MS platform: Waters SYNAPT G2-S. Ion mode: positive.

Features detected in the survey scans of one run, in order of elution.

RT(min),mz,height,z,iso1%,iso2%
18.69,1129.247,4.8e2,-,-,-
18.69,1099.262,4.6e2,-,-,-
18.69,1058.245,5.8e2,-,-,-
18.69,836.210,5.5e2,-,-,-
18.69,1128.273,5.4e2,-,-,-
18.69,442.164,3.9e2,-,-,-
18.70,982.219,6.7e2,-,-,-
18.70,711.039,4.7e2,-,-,-
18.71,713.044,5.7e2,-,-,-
18.72,1169.283,8.1e2,-,-,-
18.72,242.277,4.4e2,-,-,-
18.73,1056.261,4.9e2,-,-,-
18.73,762.189,7.7e2,-,-,-
18.73,951.242,5.1e2,-,-,-
18.74,658.037,3.7e2,-,-,-
18.75,1024.248,6.6e2,-,-,-
18.75,614.153,6.6e2,-,-,-
18.75,799.215,6.0e2,-,-,-
18.75,1192.034,3.8e2,-,-,-
18.76,538.134,5.6e2,-,-,-
18.77,1194.027,5.5e2,-,-,-
18.77,178.057,4.2e2,-,-,-
18.78,515.520,6.4e2,-,-,-
18.79,113.004,4.2e2,-,-,-
18.79,212.089,3.9e2,-,-,-
18.80,836.200,6.1e2,1,40,-
18.83,876.215,5.6e2,-,-,-
18.84,1097.261,8.0e2,-,-,-
18.84,442.162,4.4e2,-,-,-
18.84,1098.284,4.5e2,-,-,-
18.85,762.183,8.0e2,-,-,-
18.85,710.178,4.5e2,-,-,-
18.85,877.227,3.9e2,-,-,-
18.85,1055.236,8.2e2,-,-,-
18.85,801.206,6.2e2,-,-,-
18.85,1169.297,5.7e2,-,-,-
18.85,1132.259,4.5e2,1,66,-
18.85,161.047,3.9e2,-,-,-
18.86,1058.244,6.9e2,-,-,-
18.86,495.042,6.5e2,-,-,-
18.86,1099.272,4.9e2,-,-,-
18.86,552.036,4.7e2,-,-,-
18.86,92.999,4.6e2,-,-,-
18.86,1196.027,4.4e2,-,-,-
18.86,802.208,3.9e2,-,-,-
18.86,442.042,7.1e2,-,-,-
18.86,607.033,5.3e2,-,-,-
18.87,487.485,6.2e2,-,-,-
18.87,355.057,5.1e2,-,-,-
18.87,951.234,5.0e2,-,-,-
18.89,71.050,4.7e2,-,-,-
18.89,258.271,4.1e2,-,-,-
18.90,710.172,4.7e2,-,-,-
18.90,1059.244,3.7e2,-,-,-
18.90,751.195,3.7e2,-,-,-
18.90,909.207,8.1e2,-,-,-
18.90,800.212,7.5e2,-,-,-
18.90,605.037,5.9e2,-,-,-
18.90,538.150,4.3e2,-,-,-
18.92,1192.038,4.0e2,-,-,-
18.92,909.227,4.0e2,-,-,-
18.93,762.186,8.2e2,-,-,-
18.93,1194.029,4.4e2,-,-,-
18.95,710.172,6.6e2,-,-,-
18.95,236.056,3.7e2,-,-,-
18.95,1196.038,4.0e2,-,-,-
18.95,801.217,3.9e2,-,-,-
18.96,688.165,7.8e2,-,-,-
18.96,340.035,4.9e2,-,-,-
18.96,336.039,3.7e2,-,-,-
18.98,799.216,7.8e2,-,-,-
18.98,1132.268,4.0e2,-,-,-
18.98,951.239,5.9e2,1,47,-
18.99,607.033,6.1e2,-,-,-
18.99,355.059,3.7e2,-,-,-
19.01,442.158,5.1e2,-,-,-
19.01,658.034,4.7e2,-,-,-
19.01,337.084,4.1e2,-,-,-
19.02,129.034,5.1e2,-,-,-
19.02,1096.256,4.7e2,-,-,-
19.02,393.035,5.0e2,-,-,-
19.02,909.229,4.3e2,-,-,-
19.03,1098.271,8.2e2,-,-,-
19.03,1057.234,6.1e2,-,-,-
19.03,605.033,5.4e2,-,-,-
19.03,1095.259,4.6e2,-,-,-
19.03,1059.244,3.7e2,-,-,-
19.03,281.042,4.8e2,-,-,-
19.03,1192.036,4.3e2,-,-,-
19.03,1173.287,4.2e2,-,-,-
19.04,240.261,8.2e2,-,-,-
19.04,1132.252,4.8e2,-,-,-
19.04,249.069,4.2e2,-,-,-
19.07,1171.282,7.3e2,-,-,-
19.07,984.228,5.7e2,-,-,-
19.12,660.029,4.0e2,-,-,-
19.12,178.056,3.6e2,-,-,-
19.12,349.101,4.9e2,-,-,-
19.13,550.608,4.5e2,1,57,-
19.13,1196.030,4.6e2,-,-,-
19.13,876.230,6.6e2,1,35,-
19.13,877.221,4.8e2,-,-,-
19.15,614.162,4.0e2,-,-,-
19.15,103.020,5.6e2,-,-,-
19.16,161.041,8.1e2,-,-,-
19.16,762.185,7.0e2,1,51,-
19.16,1170.274,5.9e2,-,-,-
19.16,1025.260,5.2e2,-,-,-
19.16,1192.029,4.0e2,-,-,-
19.17,1132.256,6.0e2,-,-,-
19.17,800.217,4.4e2,-,-,-
19.18,662.031,3.9e2,-,-,-
19.18,713.033,7.6e2,-,-,-
19.19,836.195,5.6e2,-,-,-
19.19,337.085,4.3e2,-,-,-
19.19,1192.045,4.2e2,-,-,-
19.19,711.038,4.1e2,-,-,-
19.19,1194.031,7.0e2,-,-,-
19.19,910.213,6.8e2,1,40,-
19.19,603.035,5.1e2,-,-,-
19.19,984.237,5.0e2,-,-,-
19.19,710.175,4.2e2,-,-,-
19.19,763.177,3.9e2,-,-,-
19.19,552.032,4.0e2,-,-,-
19.19,660.037,3.9e2,-,-,-
19.20,1058.257,5.4e2,-,-,-
19.20,1173.282,3.8e2,-,-,-
19.20,1170.289,6.9e2,-,-,-
19.22,285.324,3.7e2,-,-,-
19.23,1057.243,8.5e2,-,-,-
19.23,909.222,8.2e2,-,-,-
19.23,1095.258,5.7e2,-,-,-
19.23,415.018,3.9e2,-,-,-
19.23,714.032,3.9e2,-,-,-
19.23,281.143,3.9e2,-,-,-
19.24,801.213,5.3e2,-,-,-
19.25,658.042,3.8e2,-,-,-
19.27,909.230,5.1e2,-,-,-
19.27,1170.274,4.9e2,-,-,-
19.33,554.031,4.9e2,-,-,-
19.34,1172.286,7.0e2,1,63,-
19.34,115.020,5.4e2,-,-,-
19.35,393.035,4.9e2,-,-,-
19.35,605.035,6.5e2,-,-,-
19.35,614.152,6.4e2,-,-,-
19.35,1098.275,6.4e2,-,-,-
19.35,495.042,6.0e2,-,-,-
19.35,711.046,5.6e2,-,-,-
19.37,1024.268,4.6e2,-,-,-
19.38,550.604,6.3e2,-,-,-
19.38,910.207,4.5e2,-,-,-
19.39,836.203,6.9e2,-,-,-
19.39,1025.258,5.9e2,-,-,-
19.39,1169.297,5.6e2,-,-,-
19.39,503.029,8.1e2,-,-,-
19.39,1192.037,5.0e2,-,-,-
19.40,1171.305,3.9e2,-,-,-
19.40,609.032,5.8e2,-,-,-
19.41,355.056,4.6e2,-,-,-
19.41,763.182,4.6e2,-,-,-
19.41,1059.253,4.1e2,-,-,-
19.41,362.356,4.4e2,-,-,-
19.42,1058.235,5.6e2,-,-,-
19.44,258.271,4.7e2,-,-,-
19.45,539.139,4.5e2,1,40,-
19.45,1170.270,3.7e2,-,-,-
19.46,951.236,6.9e2,-,-,-
19.46,799.216,6.0e2,1,73,-
19.46,802.209,4.3e2,-,-,-
19.46,1099.267,5.9e2,-,-,-
19.46,1194.036,4.9e2,-,-,-
19.47,115.019,8.5e2,-,-,-
19.47,614.149,5.9e2,-,-,-
19.47,337.087,4.9e2,-,-,-
19.49,710.173,4.6e2,-,-,-
19.50,1128.248,8.1e2,-,-,-
19.51,554.034,4.6e2,-,-,-
19.51,552.038,5.1e2,-,-,-
19.51,1099.273,4.3e2,-,-,-
19.51,715.034,3.8e2,-,-,-
19.51,910.211,7.4e2,1,48,-
19.51,801.211,7.2e2,-,-,-
19.51,951.238,6.1e2,1,49,-
19.51,877.221,4.0e2,-,-,-
19.51,178.056,3.9e2,-,-,-
19.51,551.605,3.6e2,-,-,-
19.55,349.103,4.0e2,-,-,-
19.57,875.235,8.3e2,-,-,-
19.57,104.999,3.8e2,-,-,-
19.57,487.487,6.8e2,-,-,-
19.57,1025.244,4.5e2,1,57,-
19.57,762.196,4.4e2,-,-,-
19.58,800.210,8.0e2,-,-,-
19.58,614.152,5.7e2,-,-,-
19.60,337.082,3.8e2,-,-,-
19.64,1169.277,5.3e2,-,-,-
19.64,1099.267,5.1e2,-,-,-
19.64,182.185,4.7e2,-,-,-
19.64,801.202,4.3e2,-,-,-
19.64,877.215,5.3e2,-,-,-
19.64,1130.241,4.4e2,-,-,-
19.64,603.039,3.7e2,-,-,-
19.66,263.098,5.8e2,-,-,-
19.68,338.038,6.4e2,-,-,-
19.68,836.192,5.2e2,-,-,-
19.68,1198.025,3.6e2,-,-,-
19.69,710.173,4.3e2,1,51,-
19.70,326.367,3.8e2,-,-,-
19.70,340.033,4.0e2,-,-,-
19.70,1132.260,6.2e2,-,-,-
19.70,258.272,4.0e2,-,-,-
19.70,503.087,3.7e2,-,-,-
19.70,878.220,3.6e2,-,-,-
19.71,442.042,7.5e2,-,-,-
19.71,1098.279,7.5e2,1,74,-
19.71,713.035,7.1e2,1,34,-
19.72,984.227,7.6e2,-,-,-
19.72,1058.252,5.1e2,-,-,-
19.74,800.215,7.2e2,-,-,-
19.74,802.212,4.1e2,-,-,-
19.74,119.014,5.1e2,-,-,-
19.74,337.086,3.9e2,-,-,-
19.75,552.032,4.1e2,-,-,-
19.75,751.203,4.1e2,-,-,-
19.75,237.017,7.8e2,-,-,-
19.75,1172.294,6.2e2,-,-,-
19.75,877.221,5.4e2,-,-,-
19.78,1098.255,5.1e2,-,-,-
19.81,92.999,3.7e2,-,-,-
19.83,391.041,5.9e2,-,-,-
19.83,909.200,4.9e2,-,-,-
19.83,1129.277,3.8e2,-,-,-
19.83,607.031,7.6e2,-,-,-
19.83,362.356,4.6e2,-,-,-
19.86,1100.270,3.8e2,-,-,-
19.86,236.055,7.0e2,-,-,-
19.86,1172.294,6.3e2,-,-,-
19.86,751.197,5.3e2,-,-,-
19.86,911.212,4.6e2,-,-,-
19.86,952.234,4.2e2,-,-,-
19.86,389.042,3.8e2,-,-,-
19.87,951.238,6.8e2,1,32,-
19.87,442.158,6.3e2,-,-,-
19.89,161.041,7.3e2,-,-,-
19.89,715.030,4.7e2,-,-,-
19.90,258.271,5.0e2,-,-,-
19.92,607.038,4.8e2,-,-,-
19.94,614.147,5.6e2,-,-,-
19.94,1173.282,4.7e2,-,-,-
19.94,355.057,4.1e2,-,-,-
19.94,519.961,3.6e2,-,-,-
19.94,836.193,5.9e2,-,-,-
19.94,539.142,4.5e2,-,-,-
19.94,285.325,3.8e2,-,-,-
19.94,262.053,3.7e2,-,-,-
19.94,951.247,7.9e2,-,-,-
19.94,71.049,5.8e2,-,-,-
19.95,984.235,8.4e2,1,58,-
19.95,230.240,5.1e2,-,-,-
19.95,1192.035,4.6e2,-,-,-
19.95,242.278,4.0e2,-,-,-
19.95,340.035,5.2e2,-,-,-
19.95,710.179,5.0e2,1,32,-
19.95,1099.280,4.1e2,-,-,-
19.95,689.162,3.7e2,-,-,-
20.04,713.035,5.3e2,-,-,-
20.04,763.181,3.7e2,-,-,-
20.04,877.227,6.7e2,-,-,-
20.04,710.167,5.2e2,-,-,-
20.06,1172.272,5.7e2,-,-,-
20.06,263.099,3.7e2,-,-,-
20.08,1026.254,3.8e2,-,-,-
20.09,1131.251,6.6e2,-,-,-
20.09,550.603,8.1e2,-,-,-
20.09,1024.242,7.6e2,-,-,-
20.09,801.212,5.5e2,-,-,-
20.11,614.157,6.6e2,-,-,-
20.11,1170.297,6.5e2,-,-,-
20.11,910.224,4.6e2,-,-,-
20.11,337.086,3.7e2,-,-,-
20.11,1132.266,6.2e2,-,-,-
20.11,688.159,6.2e2,-,-,-
20.13,1095.284,5.4e2,-,-,-
20.15,1098.260,6.0e2,-,-,-
20.15,1025.253,6.0e2,-,-,-
20.17,1059.245,5.5e2,-,-,-
20.19,952.238,4.6e2,-,-,-
20.19,614.152,8.4e2,-,-,-
20.19,519.119,4.9e2,1,42,-
20.19,349.101,4.5e2,-,-,-
20.20,1058.234,6.0e2,-,-,-
20.20,984.227,7.1e2,-,-,-
20.20,801.210,7.0e2,-,-,-
20.21,391.038,5.6e2,-,-,-
20.21,450.030,5.3e2,-,-,-
20.21,1132.253,4.8e2,-,-,-
20.21,710.176,4.7e2,-,-,-
20.22,1169.286,8.6e2,-,-,-
20.22,503.029,7.2e2,-,-,-
20.22,242.277,5.5e2,-,-,-
20.22,1025.257,5.2e2,-,-,-
20.22,182.186,5.2e2,-,-,-
20.28,1098.257,4.4e2,-,-,-
20.29,800.210,7.8e2,-,-,-
20.29,442.162,5.0e2,-,-,-
20.32,1196.025,4.3e2,-,-,-
20.34,751.196,4.7e2,-,-,-
20.34,152.115,4.3e2,-,-,-
20.34,1099.268,6.8e2,1,42,-
20.35,836.197,7.4e2,-,-,-
20.35,910.212,7.5e2,1,46,-
20.35,715.022,4.7e2,-,-,-
20.36,950.227,5.8e2,-,-,-
20.36,983.244,5.4e2,-,-,-
20.36,551.605,4.2e2,-,-,-
20.38,950.254,6.3e2,-,-,-
20.38,326.366,3.9e2,-,-,-
20.38,878.226,3.9e2,-,-,-
20.38,1194.034,3.9e2,-,-,-
20.38,393.035,6.2e2,-,-,-
20.38,1058.238,6.0e2,-,-,-
20.38,951.236,5.9e2,-,-,-
20.40,552.037,4.6e2,-,-,-
20.40,802.208,4.6e2,-,-,-
20.41,711.037,5.1e2,-,-,-
20.42,1025.257,8.0e2,-,-,-
20.42,1099.280,5.9e2,1,106,-
20.42,129.035,5.3e2,-,-,-
20.42,713.035,5.7e2,1,32,-
20.42,71.050,4.4e2,-,-,-
20.43,487.491,6.3e2,-,-,-
20.46,1026.256,4.7e2,-,-,-
20.46,133.029,4.3e2,-,-,-
20.46,285.325,4.0e2,-,-,-
20.46,984.231,6.6e2,-,-,-
20.46,951.237,6.3e2,-,-,-
20.46,1129.276,6.2e2,-,-,-
20.46,1132.260,5.4e2,-,-,-
20.46,258.273,4.4e2,-,-,-
20.46,1192.033,4.5e2,-,-,-
20.46,660.032,4.4e2,-,-,-
20.46,519.117,3.8e2,-,-,-
20.51,836.213,4.2e2,-,-,-
20.53,801.204,6.8e2,-,-,-
20.53,1196.033,5.5e2,-,-,-
20.53,711.044,4.1e2,-,-,-
20.55,340.036,5.4e2,-,-,-
20.56,1170.278,7.0e2,-,-,-
20.56,362.356,5.0e2,-,-,-
20.56,603.039,3.7e2,-,-,-
20.57,459.459,6.6e2,-,-,-
20.57,1098.279,8.1e2,-,-,-
20.57,103.020,6.4e2,-,-,-
20.57,1173.284,6.2e2,-,-,-
20.58,1169.298,4.7e2,-,-,-
20.59,551.604,3.8e2,-,-,-
20.61,1129.274,5.5e2,-,-,-
20.63,605.035,6.0e2,-,-,-
20.63,689.166,4.1e2,-,-,-
20.63,762.177,6.7e2,-,-,-
20.63,442.041,6.6e2,-,-,-
20.63,355.057,6.6e2,-,-,-
20.63,263.097,4.3e2,-,-,-
20.63,837.199,4.2e2,-,-,-
20.66,800.214,8.5e2,-,-,-
20.66,614.159,6.3e2,-,-,-
20.66,1058.233,5.4e2,-,-,-
20.66,326.367,3.9e2,-,-,-
20.66,550.604,8.3e2,1,35,-
20.66,710.174,5.1e2,-,-,-
20.66,615.152,3.8e2,-,-,-
20.67,800.208,8.0e2,-,-,-
20.67,762.195,4.8e2,-,-,-
20.67,910.212,7.2e2,-,-,-
20.67,1132.261,5.3e2,-,-,-
20.67,519.120,4.0e2,-,-,-
20.68,1058.248,7.1e2,-,-,-
20.69,950.228,6.4e2,1,95,-
20.69,877.231,4.4e2,-,-,-
20.73,711.038,5.4e2,-,-,-
20.74,538.132,5.5e2,-,-,-
20.75,1024.247,8.4e2,-,-,-
20.75,1131.272,6.1e2,-,-,-
20.75,1097.253,4.8e2,-,-,-
20.75,281.042,4.5e2,-,-,-
20.76,751.198,4.2e2,-,-,-
20.76,1198.026,3.8e2,-,-,-
20.77,983.220,5.8e2,-,-,-
20.77,450.029,4.7e2,-,-,-
20.77,1192.042,4.6e2,-,-,-
20.78,1170.298,5.3e2,1,102,-
20.78,442.159,5.9e2,-,-,-
20.78,182.186,5.6e2,-,-,-
20.79,1128.272,5.1e2,-,-,-
20.80,951.238,7.6e2,-,-,-
20.80,763.179,3.8e2,-,-,-
20.82,1056.258,7.1e2,-,-,-
20.82,242.275,4.8e2,-,-,-
20.85,688.177,6.0e2,-,-,-
20.85,519.967,4.2e2,-,-,-
